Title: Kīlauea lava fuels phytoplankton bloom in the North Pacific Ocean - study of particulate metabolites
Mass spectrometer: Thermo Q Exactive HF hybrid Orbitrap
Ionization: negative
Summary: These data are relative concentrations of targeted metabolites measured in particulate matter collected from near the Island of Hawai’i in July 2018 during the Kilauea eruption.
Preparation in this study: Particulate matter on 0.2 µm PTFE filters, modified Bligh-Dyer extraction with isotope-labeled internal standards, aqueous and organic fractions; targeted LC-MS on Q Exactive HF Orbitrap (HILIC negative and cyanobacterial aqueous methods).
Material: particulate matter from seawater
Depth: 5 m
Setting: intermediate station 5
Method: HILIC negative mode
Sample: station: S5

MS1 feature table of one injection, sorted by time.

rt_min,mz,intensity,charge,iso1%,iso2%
19.73,120.056,1.8e5,-,-,-
19.73,90.009,1.4e5,-,-,-
19.73,61.009,1.3e5,-,-,-
19.73,87.008,9.8e4,-,-,-
19.73,138.913,6.2e4,-,-,-
19.75,60.974,1.3e5,-,-,-
19.75,98.024,1.1e5,-,-,-
19.75,133.017,5.6e4,-,-,-
19.78,149.962,1.7e5,-,-,-
19.78,136.051,1.6e5,-,-,-
19.78,118.040,1.5e5,-,-,-
19.78,150.066,1.1e5,-,-,-
19.79,91.029,3.3e5,-,-,-
19.79,145.051,2.6e5,-,-,-
19.79,92.024,2.3e5,-,-,-
19.79,65.013,2.1e5,-,-,-
19.79,148.051,2.1e5,-,-,-
19.79,122.035,1.9e5,-,-,-
19.79,82.029,1.9e5,-,-,-
19.79,105.045,1.8e5,-,-,-
19.79,163.062,1.6e5,-,-,-
19.79,134.035,1.5e5,-,-,-
19.79,171.067,1.2e5,-,-,-
19.79,95.024,1.1e5,-,-,-
19.79,123.055,1.1e5,-,-,-
19.79,133.051,1.1e5,-,-,-
19.79,108.019,9.3e4,-,-,-
19.79,311.898,6.3e4,-,-,-
19.81,93.008,9.3e4,-,-,-
19.82,162.976,9.7e4,-,-,-
19.82,228.927,7.0e4,-,-,-
19.87,117.018,5.5e4,-,-,-
19.90,60.967,1.5e5,-,-,-
19.91,164.939,8.2e4,-,-,-
19.91,157.997,5.5e4,-,-,-
19.95,114.935,3.2e5,-,-,-
19.95,157.123,2.4e5,-,-,-
19.96,118.965,2.1e5,-,-,-
19.96,355.871,5.7e4,-,-,-
19.99,60.978,8.6e4,-,-,-
20.01,171.138,8.2e4,-,-,-
20.02,60.947,2.1e5,-,-,-
20.02,61.036,1.5e5,-,-,-
20.04,114.935,3.4e5,-,-,-
20.04,61.027,1.9e5,-,-,-
20.05,227.741,1.4e5,-,-,-
20.05,250.923,6.7e4,-,-,-
20.05,283.630,6.4e4,-,-,-
20.05,166.952,5.9e4,-,-,-
20.07,112.985,6.3e4,-,-,-
20.08,60.967,1.7e5,-,-,-
20.08,76.997,8.9e4,-,-,-
20.10,87.008,7.1e4,-,-,-
20.10,84.008,5.1e4,-,-,-
20.15,172.976,6.7e4,-,-,-
20.16,237.125,7.5e4,-,-,-
20.18,60.957,2.5e5,-,-,-
20.19,208.950,1.4e5,-,-,-
20.19,150.950,8.0e4,-,-,-
20.21,114.935,3.6e5,-,-,-
20.21,214.080,2.6e5,-,-,-
20.21,105.045,8.1e4,-,-,-
20.22,228.070,8.7e4,-,-,-
20.22,99.925,5.6e4,-,-,-
20.25,218.970,9.6e4,-,-,-
20.27,96.976,7.2e4,-,-,-
20.28,114.935,3.3e5,-,-,-
20.28,136.979,8.0e4,-,-,-
20.28,95.024,7.2e4,-,-,-
20.30,213.074,2.1e5,-,-,-
20.30,107.933,9.8e4,-,-,-
20.30,348.881,8.5e4,-,-,-
20.30,87.008,8.3e4,-,-,-
20.31,134.960,1.0e5,-,-,-
20.31,212.834,9.2e4,-,-,-
20.31,249.971,9.2e4,-,-,-
20.31,117.018,7.6e4,-,-,-
20.31,139.937,7.0e4,-,-,-
20.33,560.876,9.0e4,-,-,-
20.33,311.897,6.3e4,-,-,-
20.36,184.938,7.0e4,-,-,-
20.38,61.017,1.4e5,-,-,-
20.38,283.629,5.6e4,-,-,-
20.39,86.024,9.3e4,-,-,-
20.39,172.976,6.3e4,-,-,-
20.41,61.036,1.7e5,-,-,-
20.41,61.004,1.4e5,-,-,-
20.41,117.928,9.1e4,-,-,-
20.41,193.973,8.6e4,-,-,-
20.41,230.955,5.6e4,-,-,-
20.42,76.997,8.1e4,-,-,-
20.44,132.056,2.7e5,-,-,-
20.44,145.051,2.3e5,-,-,-
20.44,121.051,1.6e5,-,-,-
20.44,227.742,1.4e5,-,-,-
20.45,65.013,2.1e5,-,-,-
20.45,82.029,1.7e5,-,-,-
20.45,122.035,1.4e5,-,-,-
20.48,164.939,1.0e5,-,-,-
20.48,96.976,7.2e4,-,-,-
